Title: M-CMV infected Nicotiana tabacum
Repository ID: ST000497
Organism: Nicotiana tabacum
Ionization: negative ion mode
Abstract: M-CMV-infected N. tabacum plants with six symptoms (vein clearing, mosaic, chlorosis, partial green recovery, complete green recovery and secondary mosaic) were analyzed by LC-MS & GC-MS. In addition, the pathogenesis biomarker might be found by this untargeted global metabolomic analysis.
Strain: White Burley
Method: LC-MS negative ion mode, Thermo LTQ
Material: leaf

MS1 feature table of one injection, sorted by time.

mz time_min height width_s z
292.1 2.31 1.1e3 4 -
335.5 2.31 9.9e2 4 -
393.2 2.32 5.0e3 2 1
513.2 2.32 2.0e3 8 -
236.8 2.32 1.5e3 13 -
529.2 2.32 9.7e2 3 -
343.2 2.32 7.8e2 4 -
491.1 2.33 8.2e2 3 -
585.2 2.33 7.2e2 5 -
307.2 2.34 5.4e3 2 1
363.2 2.34 9.7e2 4 -
629.4 2.34 8.9e2 3 1
361.2 2.34 8.4e2 4 -
190.3 2.34 7.8e2 21 -
282.3 2.34 6.1e2 18 -
417.3 2.34 1.6e3 3 -
265.1 2.34 1.3e3 3 -
605.4 2.34 1.3e3 2 1
462.2 2.34 9.0e2 3 -
684.1 2.34 7.4e2 2 1
479.3 2.34 6.8e2 3 1
345.0 2.35 8.9e2 7 -
418.3 2.36 9.0e2 5 -
526.0 2.37 2.8e3 2 1
450.2 2.37 1.3e3 2 -
458.4 2.37 8.9e2 3 -
366.3 2.37 8.6e2 3 -
377.2 2.38 7.9e2 3 -
251.0 2.39 1.1e3 17 -
471.1 2.39 7.4e2 3 -
350.1 2.40 3.1e3 2 -
371.2 2.40 1.7e3 3 -
390.1 2.40 9.0e2 3 -
372.3 2.40 8.1e2 3 -
356.3 2.40 6.9e2 4 -
414.3 2.40 6.8e2 2 -
446.2 2.40 6.5e2 10 -
111.2 2.40 2.4e3 8 -
323.0 2.40 2.3e3 2 -
386.2 2.40 1.4e3 4 -
